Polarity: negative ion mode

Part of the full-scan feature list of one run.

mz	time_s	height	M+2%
530.070	544	4.1e1	-
146.893	548	4.9e1	-
305.776	551	4.1e1	-
302.777	552	4.9e1	-
304.778	553	5.3e1	-
202.886	556	4.3e1	-
144.889	557	4.2e1	-
240.856	562	3.9e1	-
302.773	568	4.4e1	-
158.887	570	8.6e1	-
144.886	570	4.2e1	-
308.774	578	3.9e1	-
306.775	580	4.3e1	-
144.891	598	4.4e1	-
200.886	600	5.4e1	-
304.773	603	4.0e1	-
202.886	625	4.4e1	-
146.892	646	4.0e1	-
161.887	650	6.8e1	-
146.893	653	4.0e1	-
159.887	658	8.4e1	-
200.885	659	7.9e1	-
265.138	702	9.9e1	-
160.886	703	7.8e1	-
200.885	721	1.0e2	-
164.886	731	6.4e1	-
159.887	732	7.0e1	-
161.887	738	5.8e1	-
445.220	750	1.9e2	-
277.210	752	3.9e1	-
486.267	772	4.8e1	-
311.159	775	3.9e1	-
485.267	777	1.3e2	-
202.884	788	3.9e1	-
309.166	798	6.1e1	-
158.886	800	4.0e1	-
164.884	814	5.0e1	-
200.885	826	1.3e2	-
159.885	847	4.4e1	-
447.236	870	1.1e2	-
353.187	889	4.9e1	-
198.890	892	4.9e1	-
180.934	896	7.7e1	-
160.928	896	7.1e1	-
158.933	897	4.3e1	-
240.857	897	4.1e1	-
198.888	905	4.3e1	-
159.887	914	5.5e1	-
158.887	915	4.3e1	-
160.886	916	6.9e1	-
117.924	916	6.1e1	-
713.152	916	5.0e1	-
238.861	916	4.5e1	-
164.888	919	5.2e1	-
325.174	919	4.1e1	-
161.887	920	4.6e1	-
146.894	920	3.9e1	-
713.162	922	4.6e1	-
161.887	937	4.1e1	-
925.212	939	4.8e1	-
485.272	945	4.4e1	-
355.145	946	5.7e1	-
357.151	946	4.3e1	-
925.197	959	5.2e1	-
116.921	960	3.1e2	-
160.889	961	4.4e1	-
713.154	963	5.0e1	-
115.913	970	4.4e2	-
134.890	970	5.3e1	-
713.162	975	5.1e1	-
117.921	980	7.1e1	-
201.851	983	4.2e1	-
713.152	987	4.6e1	-
714.156	987	3.8e1	-
199.844	988	6.6e1	-
113.922	988	4.9e1	-
200.850	989	1.4e2	-
101.930	993	5.5e1	-
100.928	996	2.5e2	-
383.696	1001	4.1e1	-
201.855	1007	3.9e1	-
437.325	1013	7.5e1	-
925.197	1016	5.6e1	-
713.145	1017	5.1e1	-
293.168	1022	1.3e2	-
805.600	1025	8.9e1	-
926.201	1028	4.9e1	-
485.262	1032	4.5e1	-
182.981	1035	4.9e1	-
807.599	1036	3.8e1	-
713.159	1039	5.9e1	-
485.269	1041	4.5e1	-
101.929	1041	3.8e1	-
691.510	1042	4.6e1	-
759.592	1044	4.2e1	-
926.208	1046	4.2e1	-
806.592	1048	6.0e1	-
925.199	1052	7.9e1	-
278.976	1055	4.9e1	-
807.610	1055	4.0e1	-
